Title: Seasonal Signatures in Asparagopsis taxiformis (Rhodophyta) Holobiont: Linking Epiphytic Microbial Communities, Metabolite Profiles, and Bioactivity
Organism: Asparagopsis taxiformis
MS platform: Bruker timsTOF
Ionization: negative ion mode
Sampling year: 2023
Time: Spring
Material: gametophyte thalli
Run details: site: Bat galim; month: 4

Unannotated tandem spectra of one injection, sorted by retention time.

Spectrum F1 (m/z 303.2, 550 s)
strong (>30%): 303.2
weak (<5%): 255.2

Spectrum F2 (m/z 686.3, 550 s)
strong (>30%): 126.9 174.1 230.8 281.3 296.1 312.3

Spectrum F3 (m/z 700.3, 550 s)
strong (>30%): 312.3 313.3 516.3 641.6
medium (5-30%): 116.9 126.9 265.0 305.0 312.3 476.3 477.3 496.3 517.3

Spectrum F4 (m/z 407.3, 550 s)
strong (>30%): 389.3 390.3 407.3

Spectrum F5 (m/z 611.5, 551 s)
strong (>30%): 281.2
medium (5-30%): 282.3
weak (<5%): 283.3 533.4

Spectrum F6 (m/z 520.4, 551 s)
strong (>30%): 461.4 473.4 474.4

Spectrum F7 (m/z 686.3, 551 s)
strong (>30%): 126.9 138.0 255.2 281.2 312.3 355.3 359.1 641.6

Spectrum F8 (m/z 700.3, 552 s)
strong (>30%): 312.3
medium (5-30%): 265.0 305.0 313.3 456.3 476.3 496.3 497.3 516.3 641.6 642.6

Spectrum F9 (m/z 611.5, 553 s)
strong (>30%): 281.2
medium (5-30%): 282.3
weak (<5%): 255.2 533.4

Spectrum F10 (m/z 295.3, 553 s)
strong (>30%): 295.3
medium (5-30%): 219.1

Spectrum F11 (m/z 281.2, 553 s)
strong (>30%): 281.2
weak (<5%): 280.2 281.2 281.2 281.3

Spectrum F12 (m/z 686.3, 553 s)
strong (>30%): 126.9 253.2 312.3 641.6
medium (5-30%): 223.9 281.2 313.3 355.3 357.3 383.3

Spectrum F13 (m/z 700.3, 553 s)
strong (>30%): 312.3
medium (5-30%): 126.9 287.2 305.0 313.3 370.3 476.3 496.3 516.3 517.3 641.6 642.6

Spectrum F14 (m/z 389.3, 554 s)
strong (>30%): 329.3

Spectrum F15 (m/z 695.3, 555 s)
strong (>30%): 695.3
weak (<5%): 126.9 447.1 695.2

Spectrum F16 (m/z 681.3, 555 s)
strong (>30%): 681.3
medium (5-30%): 126.9 447.1 653.3
weak (<5%): 681.2

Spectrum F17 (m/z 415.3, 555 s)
strong (>30%): 255.2

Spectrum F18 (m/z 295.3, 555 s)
strong (>30%): 295.3
medium (5-30%): 222.2

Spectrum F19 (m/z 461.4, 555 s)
strong (>30%): 443.4 461.4
medium (5-30%): 166.0

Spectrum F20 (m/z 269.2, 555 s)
strong (>30%): 269.3

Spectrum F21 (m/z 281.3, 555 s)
strong (>30%): 281.2

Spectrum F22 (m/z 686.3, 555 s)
strong (>30%): 126.9 256.2 281.2 281.3 312.3 504.9

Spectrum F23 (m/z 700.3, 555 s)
strong (>30%): 312.3 313.3
medium (5-30%): 165.0 456.3 457.3 476.3 477.3 496.3 516.3 540.3 640.2 641.6 642.6 698.3

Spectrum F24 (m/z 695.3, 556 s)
strong (>30%): 695.3
weak (<5%): 126.9 255.2 297.1 362.4 447.1 649.4 653.3

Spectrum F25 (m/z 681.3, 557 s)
strong (>30%): 681.3
medium (5-30%): 653.3
weak (<5%): 126.9 281.2 447.1

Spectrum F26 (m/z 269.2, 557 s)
strong (>30%): 269.2
medium (5-30%): 182.7

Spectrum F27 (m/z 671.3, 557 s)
strong (>30%): 126.9 611.3 671.3

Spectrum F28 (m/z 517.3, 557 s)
strong (>30%): 473.4

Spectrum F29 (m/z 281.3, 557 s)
strong (>30%): 281.2
weak (<5%): 249.9 281.2

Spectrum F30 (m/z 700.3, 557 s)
strong (>30%): 312.3
medium (5-30%): 305.0 313.3 436.3 440.3 456.3 476.3 477.3 496.3 517.3 641.6 642.6
weak (<5%): 516.3 540.3 698.3
